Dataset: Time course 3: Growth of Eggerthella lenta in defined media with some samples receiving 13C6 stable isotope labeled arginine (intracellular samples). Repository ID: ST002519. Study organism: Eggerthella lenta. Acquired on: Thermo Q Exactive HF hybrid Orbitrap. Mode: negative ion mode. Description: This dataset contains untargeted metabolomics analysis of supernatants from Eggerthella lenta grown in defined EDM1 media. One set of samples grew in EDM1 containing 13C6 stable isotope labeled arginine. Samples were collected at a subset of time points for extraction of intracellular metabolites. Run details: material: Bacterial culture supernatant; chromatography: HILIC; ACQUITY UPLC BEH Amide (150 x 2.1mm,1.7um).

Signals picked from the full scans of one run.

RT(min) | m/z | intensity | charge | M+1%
9.57 | 316.0217 | 1.7e4 | - | -
9.57 | 233.1145 | 1.6e4 | - | -
9.57 | 363.0977 | 1.6e4 | - | -
9.57 | 180.9310 | 1.4e4 | - | -
9.58 | 132.0667 | 2.3e5 | 1 | 5
9.58 | 89.0245 | 2.2e5 | - | -
9.58 | 164.9571 | 2.0e5 | - | -
9.58 | 130.0510 | 1.6e5 | - | -
9.58 | 263.1727 | 1.2e5 | - | -
9.58 | 132.0798 | 5.2e4 | - | -
9.58 | 328.9847 | 4.7e4 | - | -
9.58 | 222.0444 | 4.3e4 | - | -
9.58 | 198.9179 | 4.2e4 | - | -
9.58 | 144.0303 | 3.8e4 | - | -
9.58 | 155.0464 | 3.6e4 | - | -
9.58 | 404.1010 | 3.2e4 | - | -
9.58 | 175.0725 | 3.0e4 | - | -
9.58 | 174.9470 | 2.4e4 | - | -
9.58 | 126.0197 | 1.8e4 | - | -
9.58 | 482.9293 | 1.5e4 | - | -
9.58 | 84.0092 | 1.5e4 | - | -
9.58 | 302.9673 | 1.4e4 | - | -
9.59 | 231.0080 | 8.0e4 | - | -
9.59 | 134.0473 | 7.2e4 | - | -
9.59 | 277.0130 | 5.8e4 | - | -
9.59 | 365.0979 | 5.7e4 | - | -
9.59 | 417.0696 | 4.3e4 | - | -
9.59 | 279.0135 | 3.9e4 | - | -
9.59 | 380.0960 | 3.4e4 | - | -
9.59 | 240.0008 | 3.4e4 | - | -
9.59 | 343.9951 | 3.2e4 | - | -
9.59 | 284.9162 | 3.1e4 | - | -
9.59 | 149.0456 | 2.9e4 | - | -
9.59 | 380.9563 | 2.7e4 | - | -
9.59 | 367.0936 | 2.3e4 | - | -
9.59 | 272.0109 | 2.2e4 | - | -
9.59 | 232.9026 | 2.2e4 | - | -
9.59 | 330.8798 | 2.1e4 | - | -
9.59 | 85.0044 | 1.9e4 | - | -
9.59 | 281.0090 | 1.7e4 | - | -
9.59 | 178.0511 | 1.7e4 | - | -
9.59 | 419.0651 | 1.6e4 | - | -
9.59 | 311.0018 | 1.4e4 | - | -
9.59 | 125.0357 | 1.3e4 | - | -
9.61 | 314.9058 | 2.2e5 | - | -
9.61 | 412.8828 | 1.6e5 | - | -
9.61 | 194.9060 | 7.6e4 | - | -
9.61 | 132.9463 | 4.1e4 | - | -
9.61 | 346.8431 | 3.5e4 | - | -
9.61 | 214.0053 | 3.3e4 | - | -
9.61 | 196.9509 | 2.9e4 | - | -
9.61 | 384.9519 | 2.4e4 | - | -
9.61 | 330.9851 | 2.0e4 | - | -
9.61 | 578.9114 | 1.8e4 | - | -
9.61 | 304.9682 | 1.7e4 | - | -
9.61 | 140.9861 | 1.5e4 | - | -
9.61 | 233.1548 | 1.5e4 | - | -
9.61 | 428.8571 | 1.4e4 | - | -
9.62 | 179.0562 | 1.3e5 | - | -
9.62 | 114.9341 | 7.4e4 | - | -
9.62 | 96.9667 | 7.4e4 | - | -
9.62 | 382.9566 | 7.0e4 | - | -
9.62 | 480.9338 | 4.0e4 | - | -
9.62 | 237.0842 | 3.4e4 | - | -
9.62 | 91.0004 | 2.7e4 | - | -
9.62 | 502.9159 | 1.9e4 | - | -
9.62 | 600.8930 | 1.7e4 | - | -
9.62 | 194.0824 | 1.5e4 | - | -
9.62 | 212.0634 | 1.4e4 | - | -
9.63 | 133.0143 | 7.1e4 | - | -
9.63 | 194.9005 | 2.0e4 | - | -
9.64 | 378.0206 | 2.3e5 | 1 | 9
9.64 | 117.9287 | 1.6e5 | 1 | 10
9.64 | 159.0235 | 5.7e4 | - | -
9.64 | 400.0025 | 3.7e4 | - | -
9.64 | 302.0253 | 2.7e4 | - | -
9.64 | 70.0113 | 1.9e4 | - | -
9.64 | 531.9173 | 1.7e4 | - | -
9.65 | 192.9290 | 1.1e5 | - | -
9.65 | 146.9236 | 8.2e4 | - | -
9.65 | 475.9976 | 6.4e4 | - | -
9.65 | 573.9747 | 4.7e4 | - | -
9.65 | 118.9269 | 4.0e4 | - | -
9.65 | 96.9733 | 3.8e4 | - | -
9.65 | 497.9800 | 3.3e4 | - | -
9.65 | 595.9570 | 2.7e4 | - | -
9.65 | 151.9846 | 2.6e4 | - | -
9.65 | 120.0125 | 1.5e4 | - | -
9.65 | 165.0194 | 1.4e4 | - | -
9.67 | 96.9527 | 8.3e4 | - | -
9.67 | 90.9337 | 4.5e4 | - | -
9.67 | 194.9245 | 4.2e4 | - | -
9.67 | 148.9189 | 3.9e4 | - | -
9.67 | 325.0174 | 3.1e4 | - | -
9.67 | 231.8701 | 2.2e4 | - | -
9.67 | 116.9055 | 1.9e4 | - | -
9.67 | 145.9268 | 1.5e4 | - | -
9.67 | 194.9989 | 1.4e4 | - | -
9.68 | 92.9291 | 2.3e4 | - | -
9.68 | 116.9305 | 2.0e4 | - | -
9.68 | 116.9960 | 1.4e4 | - | -
9.69 | 159.9654 | 2.3e5 | - | -
9.69 | 96.9876 | 8.7e4 | - | -
9.69 | 91.0201 | 5.6e4 | - | -
9.71 | 385.0387 | 4.4e4 | - | -
9.71 | 233.0069 | 1.9e4 | - | -
9.71 | 134.8653 | 1.7e4 | - | -
9.71 | 542.7972 | 1.6e4 | - | -
9.72 | 113.9890 | 1.9e4 | - | -
9.72 | 296.8720 | 1.8e4 | - | -
9.73 | 357.0436 | 2.4e5 | 1 | 12
9.73 | 455.0211 | 3.4e4 | - | -
9.73 | 231.9936 | 1.9e4 | - | -
9.73 | 194.8953 | 1.4e4 | - | -
9.74 | 444.8204 | 4.2e4 | - | -
9.74 | 390.9009 | 3.6e4 | - | -
9.74 | 446.8209 | 2.0e4 | - | -
9.74 | 456.8470 | 1.4e4 | - | -
9.75 | 96.9866 | 6.7e4 | - | -
9.75 | 212.1308 | 1.4e4 | - | -
9.77 | 96.9603 | 1.7e5 | - | -
9.77 | 210.9626 | 4.7e4 | - | -
9.77 | 154.9050 | 1.4e4 | - | -
9.78 | 253.0325 | 7.5e4 | - | -
9.78 | 351.0096 | 4.8e4 | - | -
9.78 | 510.8601 | 3.7e4 | - | -
9.78 | 264.8822 | 1.4e4 | - | -
9.78 | 196.8432 | 1.4e4 | - | -
9.79 | 178.8844 | 8.9e4 | - | -
9.79 | 194.9006 | 5.7e4 | - | -
9.79 | 198.8941 | 4.3e4 | - | -
9.79 | 348.8436 | 1.7e4 | - | -
9.79 | 188.9333 | 1.6e4 | - | -
9.81 | 96.9515 | 6.5e4 | - | -
9.81 | 136.8917 | 5.3e4 | - | -
9.81 | 217.8541 | 2.5e4 | - | -
9.81 | 564.7793 | 2.1e4 | - | -
9.82 | 153.8687 | 3.7e4 | - | -
9.82 | 195.8599 | 2.4e4 | - | -
9.82 | 127.9243 | 2.3e4 | - | -
9.82 | 275.8264 | 1.6e4 | - | -
9.83 | 434.8650 | 5.3e4 | - | -
9.83 | 294.8717 | 4.7e4 | - | -
9.83 | 132.8680 | 2.3e4 | - | -
9.83 | 630.8194 | 2.2e4 | - | -
9.83 | 259.8588 | 2.2e4 | - | -
9.83 | 270.9888 | 2.0e4 | - | -
9.83 | 135.8948 | 1.7e4 | - | -
9.83 | 413.0340 | 1.5e4 | - | -
9.84 | 96.9603 | 2.4e5 | - | -
9.84 | 134.8947 | 1.4e5 | - | -
9.84 | 117.9287 | 1.3e5 | - | -
9.84 | 161.9137 | 1.1e5 | - | -
9.84 | 216.8539 | 1.0e5 | - | -
9.84 | 387.0543 | 7.1e4 | - | -
9.84 | 194.9374 | 6.6e4 | - | -
9.84 | 237.8978 | 6.1e4 | - | -
9.84 | 336.8878 | 5.5e4 | - | -
9.84 | 296.8203 | 5.5e4 | 1 | 23
9.84 | 146.9660 | 4.3e4 | - | -
9.84 | 179.8922 | 3.6e4 | - | -
9.84 | 532.8422 | 3.5e4 | - | -
9.84 | 181.9473 | 3.5e4 | - | -
9.84 | 155.8658 | 2.7e4 | - | -
9.84 | 215.8690 | 2.6e4 | - | -
9.84 | 414.8312 | 2.2e4 | - | -
9.84 | 466.8021 | 2.0e4 | - | -
9.84 | 232.9450 | 1.8e4 | - | -
9.84 | 162.9139 | 1.5e4 | - | -
9.84 | 554.8242 | 1.4e4 | - | -
9.84 | 368.8251 | 1.3e4 | - | -
9.86 | 197.8951 | 1.1e5 | 1 | 12
9.86 | 248.9221 | 7.1e4 | - | -
9.86 | 316.8539 | 3.9e4 | - | -
9.86 | 213.8800 | 2.4e4 | - | -
9.86 | 116.9061 | 2.0e4 | - | -
9.86 | 231.9182 | 1.8e4 | - | -
9.86 | 98.9491 | 1.7e4 | - | -
9.86 | 214.8596 | 1.4e4 | - | -
9.87 | 102.0197 | 1.4e5 | - | -
9.87 | 352.0282 | 4.5e4 | - | -
9.87 | 362.8758 | 4.4e4 | 1 | 26
9.87 | 61.9976 | 2.2e4 | - | -
9.87 | 61.9798 | 1.7e4 | - | -
9.87 | 212.1340 | 1.5e4 | - | -
9.87 | 157.9313 | 1.4e4 | - | -
9.88 | 358.9760 | 1.2e5 | - | -
9.88 | 456.9532 | 6.8e4 | - | -
9.88 | 434.9708 | 6.8e4 | - | -
9.88 | 191.0198 | 2.6e4 | - | -
9.88 | 131.0350 | 2.1e4 | - | -
9.88 | 207.0512 | 2.1e4 | - | -
9.89 | 260.9986 | 1.2e5 | - | -
9.89 | 179.0562 | 1.2e5 | - | -
9.89 | 203.9428 | 1.2e5 | - | -
9.89 | 501.0230 | 1.1e5 | - | -
9.89 | 251.9097 | 9.9e4 | - | -
9.89 | 74.0072 | 8.1e4 | - | -
9.89 | 276.9418 | 7.0e4 | - | -
9.89 | 379.9448 | 6.0e4 | 1 | 18
9.89 | 481.0364 | 5.2e4 | - | -
9.89 | 64.9527 | 5.1e4 | - | -
9.89 | 294.9520 | 4.0e4 | - | -
9.89 | 266.0343 | 3.5e4 | - | -
9.89 | 302.0127 | 2.9e4 | - | -
9.89 | 64.9516 | 2.4e4 | - | -
9.89 | 63.9448 | 2.4e4 | - | -
9.89 | 60.2535 | 1.8e4 | - | -
9.89 | 285.0401 | 1.6e4 | - | -
9.90 | 151.9845 | 1.7e5 | - | -
9.90 | 411.0179 | 1.1e5 | - | -
9.90 | 429.0284 | 6.0e4 | - | -
9.90 | 117.9968 | 3.5e4 | - | -
9.90 | 243.0081 | 3.1e4 | - | -
9.90 | 74.0061 | 1.8e4 | - | -
9.92 | 358.9658 | 8.2e4 | - | -
9.92 | 132.9235 | 2.4e4 | - | -
9.92 | 128.0717 | 1.3e4 | - | -
9.93 | 595.0363 | 2.3e5 | 1 | 25
9.93 | 594.0395 | 5.7e4 | - | -
9.93 | 91.0194 | 5.7e4 | - | -
9.93 | 174.9375 | 4.7e4 | - | -
9.93 | 122.9758 | 2.2e4 | - | -
9.93 | 119.9761 | 2.0e4 | - | -
9.93 | 146.9275 | 1.4e4 | - | -
9.94 | 196.9313 | 2.3e5 | - | -
9.94 | 195.9270 | 2.2e5 | - | -
9.94 | 97.9595 | 2.2e5 | - | -
9.94 | 98.9644 | 2.2e5 | - | -
9.94 | 176.9170 | 1.7e5 | - | -
9.94 | 101.9338 | 1.1e5 | - | -
9.94 | 79.9573 | 7.9e4 | - | -
9.94 | 314.8771 | 6.8e4 | - | -
9.94 | 198.9276 | 2.2e4 | - | -
9.95 | 261.8357 | 1.3e5 | - | -
9.95 | 251.9039 | 3.0e4 | - | -
9.95 | 346.8143 | 2.8e4 | - | -
9.95 | 251.8676 | 2.7e4 | - | -
9.95 | 194.1633 | 1.4e4 | - | -
9.96 | 260.8396 | 1.8e5 | 1 | 12
9.96 | 179.8826 | 1.3e5 | - | -
9.96 | 257.8452 | 8.2e4 | - | -
9.96 | 276.8423 | 8.2e4 | - | -
9.96 | 297.9095 | 6.0e4 | - | -
9.96 | 304.9824 | 3.3e4 | - | -
9.96 | 198.9191 | 2.7e4 | - | -
9.96 | 292.8951 | 2.4e4 | - | -
9.96 | 129.9364 | 2.4e4 | - | -
9.96 | 96.6918 | 2.3e4 | - | -
9.96 | 100.9519 | 2.0e4 | - | -
9.96 | 306.9096 | 1.7e4 | - | -
9.96 | 180.8828 | 1.6e4 | - | -
9.96 | 187.9365 | 1.6e4 | - | -
9.96 | 144.9549 | 1.5e4 | - | -
9.97 | 197.8856 | 5.9e4 | - | -
9.97 | 336.8590 | 3.5e4 | - | -
9.97 | 218.9053 | 3.2e4 | - | -
9.97 | 164.9476 | 3.1e4 | - | -
9.98 | 237.8884 | 1.4e5 | - | -
9.98 | 294.8625 | 9.4e4 | 1 | 13
9.98 | 314.8866 | 3.4e4 | - | -
9.98 | 195.9923 | 3.3e4 | - | -
9.98 | 567.0420 | 2.8e4 | - | -
9.98 | 157.9313 | 2.3e4 | - | -
9.98 | 238.9503 | 1.9e4 | - | -
9.98 | 238.8886 | 1.8e4 | - | -
9.98 | 100.9149 | 1.6e4 | - | -
9.98 | 198.8809 | 1.5e4 | - | -
9.99 | 216.8539 | 1.3e5 | - | -
9.99 | 217.8541 | 3.4e4 | - | -
9.99 | 102.9320 | 3.0e4 | - | -
9.99 | 185.9475 | 2.7e4 | - | -
9.99 | 336.8688 | 2.6e4 | - | -
9.99 | 292.9143 | 2.2e4 | - | -
9.99 | 316.8445 | 2.0e4 | - | -
9.99 | 276.8514 | 1.7e4 | - | -
9.99 | 203.9369 | 1.6e4 | - | -
9.99 | 189.9404 | 1.5e4 | - | -
9.99 | 118.0299 | 1.4e4 | - | -
10.01 | 216.9189 | 1.1e5 | - | -
10.01 | 136.8917 | 5.0e4 | - | -
10.01 | 188.9417 | 5.0e4 | - | -
10.01 | 438.1131 | 3.0e4 | - | -
10.01 | 214.8596 | 1.9e4 | - | -
10.01 | 142.9442 | 1.4e4 | - | -
10.02 | 113.9263 | 8.4e4 | - | -
10.02 | 314.8962 | 8.0e4 | - | -
10.02 | 296.8204 | 5.7e4 | 1 | 26
10.02 | 98.9393 | 5.5e4 | - | -
10.02 | 186.9341 | 3.6e4 | - | -
10.02 | 259.8489 | 3.6e4 | - | -
10.02 | 231.9989 | 3.2e4 | - | -
10.02 | 336.8782 | 1.6e4 | - | -
10.02 | 100.9524 | 1.6e4 | - | -
10.02 | 117.0434 | 1.5e4 | - | -
10.02 | 162.9139 | 1.4e4 | - | -
10.02 | 138.9707 | 1.4e4 | - | -
10.03 | 89.0245 | 2.5e5 | - | -
10.03 | 98.9560 | 1.9e5 | - | -
10.03 | 159.9654 | 1.4e5 | - | -
10.03 | 233.9302 | 7.7e4 | - | -
10.03 | 155.8657 | 2.3e4 | - | -
10.03 | 358.9762 | 2.2e4 | - | -
10.03 | 116.9064 | 1.6e4 | - | -
10.05 | 229.9374 | 1.4e5 | 1 | 8
10.05 | 117.9287 | 1.3e5 | - | -
10.05 | 161.9137 | 1.2e5 | - | -
10.05 | 176.9361 | 8.6e4 | - | -
10.05 | 178.8844 | 6.4e4 | - | -
10.05 | 117.9191 | 4.7e4 | - | -
10.05 | 142.9290 | 4.3e4 | - | -
10.05 | 194.9005 | 3.9e4 | - | -
10.05 | 198.8942 | 2.3e4 | - | -
10.05 | 111.9472 | 2.3e4 | - | -
10.06 | 135.0300 | 1.3e5 | 1 | 6
10.06 | 408.9677 | 1.2e5 | 1 | 12
10.06 | 179.0562 | 6.5e4 | - | -
10.06 | 233.9361 | 5.4e4 | - | -
10.06 | 143.9521 | 1.4e4 | - | -
10.06 | 145.9418 | 1.4e4 | - | -
10.07 | 145.9237 | 1.0e5 | - | -
10.07 | 197.8951 | 7.9e4 | 1 | 13
10.07 | 237.8978 | 4.7e4 | - | -
10.07 | 410.9271 | 4.6e4 | - | -
10.07 | 116.9305 | 2.2e4 | - | -
10.07 | 114.0197 | 1.5e4 | - | -
10.07 | 96.9658 | 1.5e4 | - | -
10.08 | 231.8642 | 2.5e4 | - | -
10.08 | 115.8975 | 2.3e4 | - | -
10.08 | 267.0118 | 1.9e4 | - | -
10.08 | 144.0303 | 1.6e4 | - | -
10.08 | 77.7509 | 1.4e4 | - | -
10.09 | 115.9433 | 2.4e4 | - | -
10.09 | 159.9793 | 2.0e4 | - | -
10.11 | 332.9836 | 3.7e4 | - | -
10.11 | 430.9622 | 2.9e4 | - | -
10.11 | 145.9269 | 1.4e4 | - | -
10.12 | 117.9287 | 1.3e5 | - | -
10.12 | 179.8922 | 4.1e4 | - | -
10.12 | 408.9798 | 2.1e4 | - | -
10.12 | 191.0198 | 1.9e4 | - | -
10.12 | 210.9502 | 1.5e4 | - | -
10.12 | 105.0194 | 1.4e4 | - | -
10.13 | 135.8948 | 1.9e4 | - | -
10.13 | 299.9194 | 1.4e4 | - | -
10.14 | 292.9237 | 5.9e4 | - | -
10.14 | 189.9318 | 2.4e4 | - | -
10.16 | 314.9058 | 6.8e4 | - | -
10.16 | 153.8686 | 3.8e4 | - | -
10.16 | 118.9269 | 3.3e4 | - | -
10.16 | 115.8980 | 2.8e4 | - | -
10.16 | 212.0197 | 1.7e4 | - | -
10.17 | 90.9877 | 5.0e4 | - | -
10.17 | 412.8841 | 3.4e4 | - | -
10.17 | 91.0080 | 1.7e4 | - | -
10.18 | 78.9591 | 2.3e5 | - | -
10.18 | 116.9210 | 1.8e5 | - | -
10.18 | 130.0510 | 1.6e5 | - | -
10.18 | 194.9060 | 1.1e5 | - | -
10.18 | 160.9356 | 4.3e4 | - | -
10.18 | 181.9379 | 2.9e4 | - | -
10.18 | 294.8716 | 2.7e4 | - | -
10.18 | 171.9106 | 2.6e4 | - | -
10.20 | 111.0201 | 1.7e5 | - | -
10.20 | 129.0558 | 1.1e5 | - | -
10.20 | 248.9221 | 8.6e4 | - | -
10.20 | 114.9341 | 6.5e4 | - | -
10.20 | 395.1068 | 3.4e4 | - | -
10.20 | 73.0295 | 3.2e4 | - | -
10.20 | 160.9762 | 2.6e4 | - | -
10.20 | 215.8768 | 2.2e4 | - | -
10.21 | 158.9786 | 1.6e5 | - | -
10.21 | 117.9287 | 1.5e5 | - | -
10.21 | 216.9285 | 1.1e5 | - | -
10.21 | 99.9259 | 9.6e4 | - | -
10.21 | 213.8800 | 6.6e4 | - | -
10.21 | 195.9059 | 1.9e4 | - | -
10.22 | 134.8947 | 1.4e5 | - | -
10.22 | 387.0543 | 3.2e4 | - | -
10.22 | 199.8512 | 1.4e4 | - | -
10.23 | 177.9032 | 1.6e4 | - | -
10.26 | 533.0153 | 3.4e4 | - | -
10.26 | 284.9162 | 2.4e4 | - | -
10.26 | 115.8988 | 1.7e4 | - | -
10.26 | 266.0040 | 1.5e4 | - | -
10.27 | 336.8879 | 2.8e4 | - | -
10.29 | 61.9974 | 2.7e4 | - | -
10.30 | 346.8433 | 1.6e4 | - | -
10.31 | 111.0201 | 1.6e5 | - | -
10.31 | 119.0350 | 3.6e4 | - | -
10.31 | 116.9526 | 1.6e4 | - | -
10.32 | 91.0005 | 1.8e4 | - | -
10.32 | 434.8655 | 1.6e4 | - | -
10.34 | 96.9604 | 1.9e5 | - | -
10.35 | 118.0512 | 1.7e5 | - | -
10.36 | 111.0201 | 1.4e5 | - | -
10.38 | 78.9591 | 1.5e5 | - | -
10.38 | 90.9885 | 3.9e4 | - | -
10.39 | 130.0510 | 1.4e5 | - | -
10.39 | 61.9974 | 2.3e4 | - | -
